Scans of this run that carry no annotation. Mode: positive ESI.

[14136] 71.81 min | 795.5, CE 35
m/z (Th)	int
245.1	24
381.3	32
403.4	33
421.4	370
439.4	791
456.8	44
579.4	120
597.4	1000
615.2	187

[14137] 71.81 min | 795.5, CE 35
m/z (Th)	int
382.5	23
403.3	24
409.0	45
421.4	325
422.4	96
439.3	761
440.4	252
456.7	24
579.4	58
580.3	25
597.3	1000
598.3	456
615.0	212
616.2	95

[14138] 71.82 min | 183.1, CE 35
m/z (Th)	int
129.0	116
147.0	516
165.0	1000

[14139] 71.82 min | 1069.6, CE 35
m/z (Th)	int
567.8	981
595.7	294
821.4	352
896.5	1000
930.6	924
1032.9	880

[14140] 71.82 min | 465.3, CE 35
m/z (Th)	int
156.1	646
181.2	22
192.0	31
209.2	35
227.1	90
245.2	32
310.5	26
418.8	25
419.5	399
429.2	68
447.4	1000
465.5	28

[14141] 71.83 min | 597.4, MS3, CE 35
m/z (Th)	int
203.0	104
243.2	92
271.1	160
285.2	199
351.4	242
391.3	85
403.2	81
405.5	92
419.3	271
421.3	653
431.3	153
439.5	227
543.6	78
579.4	1000

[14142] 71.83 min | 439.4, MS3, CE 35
m/z (Th)	int
130.3	90
172.4	172
229.3	88
231.2	75
245.2	126
251.2	70
253.3	172
324.8	229
347.6	108
395.4	274
408.7	129
409.6	172
411.3	97
421.4	1000

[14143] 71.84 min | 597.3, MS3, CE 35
m/z (Th)	int
409.5	553
579.4	1000

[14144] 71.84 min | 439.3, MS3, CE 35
m/z (Th)	int
198.9	146
201.4	130
219.3	104
256.9	180
273.3	74
287.2	139
301.5	93
363.2	271
370.2	184
381.4	175
393.1	113
395.3	83
403.4	271
421.4	1000

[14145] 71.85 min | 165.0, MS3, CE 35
m/z (Th)	int
68.9	66
82.9	30
128.4	27
129.0	425
144.0	50
146.3	96
146.9	1000

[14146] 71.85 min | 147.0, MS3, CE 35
m/z (Th)	int
69.0	1000
82.8	71
84.9	82
111.0	571
129.1	273

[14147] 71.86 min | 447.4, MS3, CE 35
m/z (Th)	int
309.3	21
419.4	1000
429.4	89

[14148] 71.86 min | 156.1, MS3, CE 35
m/z (Th)	int
109.9	1000

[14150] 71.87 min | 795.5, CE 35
m/z (Th)	int
245.2	20
381.4	35
409.4	27
421.3	362
439.3	660
456.7	24
579.4	65
597.3	1000
615.1	182

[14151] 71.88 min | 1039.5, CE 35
m/z (Th)	int
461.2	244
668.3	629
699.6	1000
816.1	920
868.4	575
927.0	889

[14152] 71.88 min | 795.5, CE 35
m/z (Th)	int
271.2	42
352.4	67
421.4	97
422.4	258
439.3	580
440.4	548
480.6	42
570.3	41
579.4	137
580.3	105
597.2	652
598.3	1000
615.0	84
616.0	203

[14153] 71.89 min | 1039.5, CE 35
m/z (Th)	int
729.4	1000
861.9	811
997.2	722

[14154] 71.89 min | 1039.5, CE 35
m/z (Th)	int
292.4	230
608.2	369
620.1	270
918.8	1000

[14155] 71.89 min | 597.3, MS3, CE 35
m/z (Th)	int
197.2	105
201.2	134
245.3	168
263.1	105
265.3	109
313.2	109
361.1	178
401.4	78
421.3	1000
439.5	340
459.3	162
531.6	89
539.5	134
579.5	400

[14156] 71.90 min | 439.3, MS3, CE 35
m/z (Th)	int
149.0	105
159.0	82
205.1	209
213.2	138
227.3	177
244.9	179
283.6	345
299.1	183
339.3	110
376.1	112
381.2	422
391.6	80
409.3	143
421.3	1000

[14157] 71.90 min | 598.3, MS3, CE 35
m/z (Th)	int
199.3	227
244.4	72
253.1	248
285.2	440
306.4	462
312.3	647
404.6	349
421.3	664
431.6	578
440.4	119
508.7	183
579.5	1000
580.7	551

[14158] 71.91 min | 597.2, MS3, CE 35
m/z (Th)	int
257.0	145
299.3	429
323.6	189
338.9	76
351.2	303
401.5	96
403.6	131
421.2	1000
431.4	201
439.4	97
459.7	130
527.4	136
579.2	385
579.8	117

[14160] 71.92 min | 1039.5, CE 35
m/z (Th)	int
481.7	690
581.7	532
909.8	296
963.5	1000

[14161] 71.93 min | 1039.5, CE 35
m/z (Th)	int
488.4	1000
759.4	318
768.6	158
787.3	81
790.9	112
807.3	612
827.0	122
878.0	727
1022.5	149

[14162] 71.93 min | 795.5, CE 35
m/z (Th)	int
245.3	29
325.4	26
381.7	25
403.6	67
419.0	33
421.4	369
439.4	874
456.5	23
478.6	44
579.4	88
597.4	1000
598.0	35
614.9	121
795.5	25

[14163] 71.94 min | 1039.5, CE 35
m/z (Th)	int
697.8	604
794.5	747
847.5	1000
865.1	131
975.6	628

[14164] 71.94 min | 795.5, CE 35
m/z (Th)	int
351.2	158
377.2	200
410.5	127
421.5	509
422.3	563
439.2	456
440.5	669
457.5	437
580.2	266
597.5	913
598.4	1000
615.2	622
617.9	145
777.6	140

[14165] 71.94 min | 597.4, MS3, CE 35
m/z (Th)	int
189.1	499
272.8	180
285.3	175
299.1	293
323.2	155
327.3	263
376.6	340
401.2	185
409.5	182
421.3	1000
439.4	219
485.5	176
569.4	428
579.3	604

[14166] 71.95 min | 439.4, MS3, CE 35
m/z (Th)	int
165.5	92
173.3	56
187.0	142
201.2	83
204.8	77
233.2	102
241.4	74
285.3	70
293.5	103
299.6	167
380.9	139
381.7	82
409.7	134
421.4	1000

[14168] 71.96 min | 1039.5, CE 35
m/z (Th)	int
307.2	148
567.4	316
631.9	76
664.3	204
961.6	1000
990.0	64
1026.3	302

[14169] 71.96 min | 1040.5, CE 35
m/z (Th)	int
605.4	1000
714.4	406
994.6	409
1022.2	330

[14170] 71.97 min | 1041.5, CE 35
m/z (Th)	int
535.3	265
805.9	705
858.3	1000
1023.7	828
1024.4	180

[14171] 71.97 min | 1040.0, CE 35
m/z (Th)	int
535.1	135
566.6	632
605.2	732
684.7	179
713.0	678
717.4	1000
844.2	903
863.3	715

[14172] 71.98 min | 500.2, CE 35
m/z (Th)	int
199.2	344
224.2	280
277.5	256
361.3	292
369.4	314
370.4	119
387.1	381
426.5	375
433.3	179
437.7	459
454.9	472
482.3	1000
490.5	352
491.5	622

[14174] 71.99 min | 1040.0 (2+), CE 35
m/z (Th)	int
1807.2	273
1924.0	111
1927.6	148
1932.0	330
1957.5	112
1961.7	233
1965.5	147
1970.8	461
1973.1	156
1978.1	159
1980.9	157
1981.8	145
1995.9	1000
1996.5	121

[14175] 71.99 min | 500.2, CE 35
m/z (Th)	int
147.0	145
341.3	368
358.4	373
359.4	911
375.7	261
386.1	834
389.0	896
395.1	551
422.7	645
439.5	316
449.3	627
457.5	424
481.6	1000
483.1	390

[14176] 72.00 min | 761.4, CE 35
m/z (Th)	int
365.2	124
441.0	237
512.4	212
572.7	62
638.4	74
684.6	149
725.1	37
729.9	58
743.2	1000

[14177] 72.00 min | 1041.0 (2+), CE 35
m/z (Th)	int
1884.0	105
1898.7	200
1906.0	410
1912.9	229
1934.4	217
1936.0	256
1940.8	155
1953.4	246
1961.3	173
1962.2	236
1965.3	261
1990.4	183
1991.5	216
1998.4	1000

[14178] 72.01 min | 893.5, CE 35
m/z (Th)	int
317.3	520
335.3	1000
647.6	621

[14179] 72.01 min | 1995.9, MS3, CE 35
m/z (Th)	int
1927.0	578
1938.3	397
1950.0	560
1952.7	91
1959.4	116
1961.9	180
1972.0	143
1974.6	1000
1980.0	887
1983.6	104
1984.6	92
1986.3	138
1987.0	102
1988.3	118

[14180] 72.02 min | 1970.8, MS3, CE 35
m/z (Th)	int
1771.5	208
1818.8	347
1865.2	289
1873.2	223
1874.7	240
1895.9	402
1900.9	562
1918.9	583
1925.8	207
1937.3	219
1944.6	368
1946.5	436
1948.8	807
1950.1	1000

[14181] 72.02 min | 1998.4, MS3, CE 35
m/z (Th)	int
1863.3	181
1885.0	213
1901.8	692
1945.1	181
1948.6	508
1955.5	179
1957.6	918
1959.4	399
1969.9	360
1973.5	1000
1980.5	660
1983.6	299
1988.3	417
1992.8	318

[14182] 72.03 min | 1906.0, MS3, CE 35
m/z (Th)	int
1187.2	166
1736.9	91
1754.3	676
1803.2	114
1818.4	98
1852.4	107
1863.4	997
1865.2	328
1878.5	161
1879.1	678
1888.0	831
1894.7	242
1896.3	240
1906.3	1000

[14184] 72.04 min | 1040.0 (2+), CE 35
m/z (Th)	int
1889.1	451
1909.2	235
1919.1	447
1920.9	97
1928.2	109
1947.2	372
1963.9	84
1972.9	128
1974.8	315
1976.0	79
1978.1	864
1982.0	134
1982.8	275
1995.2	1000

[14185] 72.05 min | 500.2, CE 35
m/z (Th)	int
208.7	129
337.1	592
453.4	230
481.6	239
482.6	344
490.9	1000
495.4	860

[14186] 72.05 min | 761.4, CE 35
m/z (Th)	int
234.0	538
288.1	1000
743.5	893

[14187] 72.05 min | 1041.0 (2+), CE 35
m/z (Th)	int
1900.0	337
1924.0	590
1928.9	1000
1932.9	174
1947.9	479
1952.9	180
1959.9	221
1961.5	229
1963.5	167
1972.6	350
1974.9	161
1976.4	379
1977.4	292
1992.7	293

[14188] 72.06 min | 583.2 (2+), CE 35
m/z (Th)	int
251.2	37
283.1	75
343.3	1000
344.3	92
400.3	28
414.4	34
523.4	47
524.3	26
555.5	38
565.4	185
566.4	364
567.8	91
568.4	64
569.4	58

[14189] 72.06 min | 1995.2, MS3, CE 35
m/z (Th)	int
1860.0	88
1902.2	122
1911.6	39
1917.7	31
1954.8	52
1956.1	1000
1959.8	50
1969.5	202
1973.9	41
1977.8	84
1980.4	86
1983.6	207
1991.1	111
1992.7	81

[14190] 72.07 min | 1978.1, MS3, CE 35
m/z (Th)	int
1853.4	344
1870.4	672
1924.7	378
1926.1	565
1927.2	379
1929.0	426
1934.1	1000
1942.6	566
1953.8	472
1958.5	863
1969.8	341
1971.4	757
1972.7	283
1973.9	646

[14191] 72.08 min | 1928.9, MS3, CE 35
m/z (Th)	int
1786.2	154
1808.8	605
1848.3	283
1881.5	169
1885.9	509
1887.5	128
1888.3	306
1897.8	98
1899.8	744
1907.3	276
1909.5	629
1910.7	1000
1916.6	550
1926.1	116

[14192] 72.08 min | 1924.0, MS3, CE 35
m/z (Th)	int
1768.9	66
1823.0	237
1845.2	81
1847.0	91
1854.1	82
1858.1	69
1864.1	109
1870.8	96
1878.3	71
1885.7	147
1895.3	76
1898.2	1000
1907.7	136
1917.0	750

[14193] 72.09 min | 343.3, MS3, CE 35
m/z (Th)	int
279.2	25
283.1	1000
284.1	327
285.1	24
297.2	49
299.1	21
325.2	81

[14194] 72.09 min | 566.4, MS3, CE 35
m/z (Th)	int
325.0	112
342.1	109
343.1	875
385.2	327
399.3	115
400.2	300
401.4	794
476.5	100
506.4	255
507.5	402
530.4	228
538.5	437
548.3	1000
549.1	325

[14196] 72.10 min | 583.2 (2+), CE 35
m/z (Th)	int
251.2	40
283.1	90
343.2	1000
344.2	114
415.4	35
417.4	23
523.3	63
539.5	55
555.5	47
565.3	209
566.4	346
567.3	38
568.3	168
569.4	22

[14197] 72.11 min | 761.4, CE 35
m/z (Th)	int
279.1	477
299.5	340
365.5	179
508.3	353
509.1	100
565.6	116
607.2	159
633.9	538
663.3	171
673.6	121
743.9	1000

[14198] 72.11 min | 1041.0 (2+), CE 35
m/z (Th)	int
1850.1	382
1852.6	871
1909.6	502
1924.3	343
1934.7	805
1936.2	517
1945.2	1000
1951.6	364
1968.4	644
1982.2	608
1983.7	326
1985.9	557
1989.0	525
1997.5	509

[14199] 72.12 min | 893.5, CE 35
m/z (Th)	int
621.0	375
629.3	722
875.7	1000

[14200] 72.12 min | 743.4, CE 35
m/z (Th)	int
311.5	35
405.4	100
423.1	40
423.7	89
473.7	33
490.0	31
563.7	24
569.1	25
581.5	68
599.5	1000
627.5	22
670.5	50
711.7	34
725.2	372

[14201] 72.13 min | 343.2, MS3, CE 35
m/z (Th)	int
237.0	24
283.1	1000
284.2	255
297.1	60
325.2	65

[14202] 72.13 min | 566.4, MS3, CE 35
m/z (Th)	int
343.3	431
400.0	201
401.4	412
488.4	92
504.9	114
506.3	72
507.3	136
524.5	72
530.4	236
538.5	319
547.7	162
548.3	1000
549.4	72
551.3	91

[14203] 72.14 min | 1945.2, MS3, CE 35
m/z (Th)	int
1794.0	220
1849.0	145
1863.6	157
1865.0	211
1893.1	392
1894.9	326
1899.8	135
1901.7	176
1910.8	321
1915.8	119
1929.1	120
1932.5	524
1938.5	187
1943.7	1000

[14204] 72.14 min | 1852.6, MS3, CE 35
m/z (Th)	int
856.2	74
1664.0	255
1774.3	63
1777.9	167
1792.0	67
1799.4	836
1808.5	66
1813.9	58
1817.7	115
1832.5	84
1834.0	80
1837.1	60
1840.5	59
1845.2	1000

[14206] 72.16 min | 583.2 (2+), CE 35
m/z (Th)	int
251.1	50
283.2	74
343.2	1000
344.3	78
415.3	38
416.3	25
523.4	47
539.3	34
555.4	43
565.5	170
566.4	300
567.4	34
568.3	164
569.5	43

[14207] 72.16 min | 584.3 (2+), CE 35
m/z (Th)	int
251.1	46
283.3	58
343.2	1000
344.2	202
416.4	30
417.4	29
418.3	28
555.4	51
556.4	27
565.4	150
566.4	323
567.4	106
568.3	162
569.4	48

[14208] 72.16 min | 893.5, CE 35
m/z (Th)	int
615.8	281
666.2	1000
743.9	230
795.5	536
813.8	379
856.5	195

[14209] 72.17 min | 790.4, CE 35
m/z (Th)	int
439.9	595
491.1	153
634.6	828
647.5	122
728.9	226
771.4	1000
781.2	520

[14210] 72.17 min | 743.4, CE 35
m/z (Th)	int
217.2	50
239.2	39
296.9	68
364.9	50
405.4	577
411.5	197
423.5	135
451.3	173
566.9	68
599.4	1000
630.9	86
686.2	75
711.3	49
725.3	476

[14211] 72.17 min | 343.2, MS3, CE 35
m/z (Th)	int
269.1	35
279.1	25
283.1	1000
284.1	246
297.2	26
325.2	72

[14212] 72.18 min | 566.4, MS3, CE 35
m/z (Th)	int
312.5	83
338.5	98
343.2	858
367.2	84
385.3	118
397.4	77
400.2	428
401.2	497
507.5	76
522.6	187
524.3	95
538.4	542
548.4	1000
549.3	178

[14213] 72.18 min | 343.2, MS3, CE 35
m/z (Th)	int
237.1	21
283.2	1000
284.1	301
285.2	35
297.3	33
325.2	61

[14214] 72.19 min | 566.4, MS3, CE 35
m/z (Th)	int
343.1	578
385.3	95
399.5	78
400.3	99
401.2	340
488.1	77
506.3	247
522.5	85
530.2	84
538.3	201
539.4	198
548.2	1000
549.3	235
551.2	85

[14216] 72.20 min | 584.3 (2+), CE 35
m/z (Th)	int
251.1	59
283.2	78
343.2	1000
344.3	183
415.2	43
417.4	21
418.3	35
539.5	31
555.4	56
565.3	149
566.4	310
567.4	153
568.4	166
569.4	67

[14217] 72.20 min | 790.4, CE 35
m/z (Th)	int
237.1	160
489.4	382
657.8	347
740.7	466
777.8	1000

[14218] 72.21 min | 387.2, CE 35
m/z (Th)	int
119.0	100
127.0	189
137.0	40
144.9	77
203.0	66
214.8	58
233.0	167
245.1	172
263.0	530
265.1	309
281.0	1000
368.6	27
369.3	268
378.4	39

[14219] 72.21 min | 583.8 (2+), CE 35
m/z (Th)	int
251.1	51
283.2	51
343.2	1000
344.2	154
415.2	38
418.3	28
523.4	27
539.5	28
555.4	44
565.4	142
566.4	329
567.4	127
568.3	174
569.3	65

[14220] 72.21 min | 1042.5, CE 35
m/z (Th)	int
606.1	1000
655.4	301
671.9	522
681.8	578

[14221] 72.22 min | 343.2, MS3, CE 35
m/z (Th)	int
283.1	1000
284.2	315
285.2	33
297.2	58
325.3	58

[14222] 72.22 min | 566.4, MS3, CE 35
m/z (Th)	int
343.2	362
344.2	80
400.3	142
401.3	456
402.5	86
488.5	86
493.3	95
506.2	115
522.3	102
530.4	72
538.4	381
539.3	103
548.3	1000
549.4	428

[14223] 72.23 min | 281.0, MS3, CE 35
m/z (Th)	int
97.1	78
119.0	267
126.9	114
137.1	66
144.9	138
203.0	25
214.6	112
221.0	40
233.1	85
263.1	1000

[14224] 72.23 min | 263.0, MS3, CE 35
m/z (Th)	int
119.1	129
126.8	126
127.8	115
137.0	363
233.0	109
245.1	1000

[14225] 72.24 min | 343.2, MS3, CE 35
m/z (Th)	int
237.1	27
255.3	20
283.1	1000
284.2	281
297.2	41
325.3	54
343.1	22

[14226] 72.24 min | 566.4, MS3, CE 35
m/z (Th)	int
343.2	602
344.2	81
397.2	99
400.3	295
401.4	711
402.2	130
506.4	222
520.4	117
522.4	101
530.3	176
538.3	362
539.4	152
548.3	1000
549.4	306

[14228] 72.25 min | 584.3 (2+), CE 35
m/z (Th)	int
251.2	50
283.1	75
284.2	35
343.2	1000
344.3	170
415.4	32
417.4	31
523.3	34
555.4	43
565.4	167
566.4	333
567.4	141
568.4	145
569.4	63

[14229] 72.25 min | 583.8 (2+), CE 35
m/z (Th)	int
251.2	37
283.2	46
284.2	37
343.2	1000
344.2	160
415.4	32
417.3	25
539.3	26
555.4	53
565.5	143
566.4	305
567.4	115
568.4	158
569.4	42

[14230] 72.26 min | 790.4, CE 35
m/z (Th)	int
353.7	259
363.4	156
547.4	349
594.7	166
650.5	93
657.6	151
755.6	218
771.9	1000
772.5	255

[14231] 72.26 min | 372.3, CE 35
m/z (Th)	int
211.1	241
229.3	34
280.4	23
313.3	1000
354.3	66

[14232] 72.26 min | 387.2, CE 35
m/z (Th)	int
119.0	111
127.0	187
137.0	31
144.9	75
172.7	31
202.8	63
214.7	36
223.2	31
232.9	198
245.0	114
263.0	769
265.1	249
281.1	1000
369.2	312

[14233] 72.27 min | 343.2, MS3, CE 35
m/z (Th)	int
279.3	28
283.1	1000
284.1	378
297.3	74
325.2	78

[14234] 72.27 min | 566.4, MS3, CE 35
m/z (Th)	int
343.2	807
344.3	195
400.2	302
401.3	569
476.5	90
506.4	237
507.5	85
522.3	161
524.3	201
530.2	131
538.4	339
539.3	212
548.3	1000
549.4	420

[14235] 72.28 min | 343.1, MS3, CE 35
m/z (Th)	int
279.2	20
283.1	1000
284.2	240
297.2	45
325.3	48

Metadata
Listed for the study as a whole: food metagenome, blank sample
Acquired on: LTQ-FT (Thermo Fisher Scientific)
Run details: organism: food metagenome; food: Pork hum
Dataset: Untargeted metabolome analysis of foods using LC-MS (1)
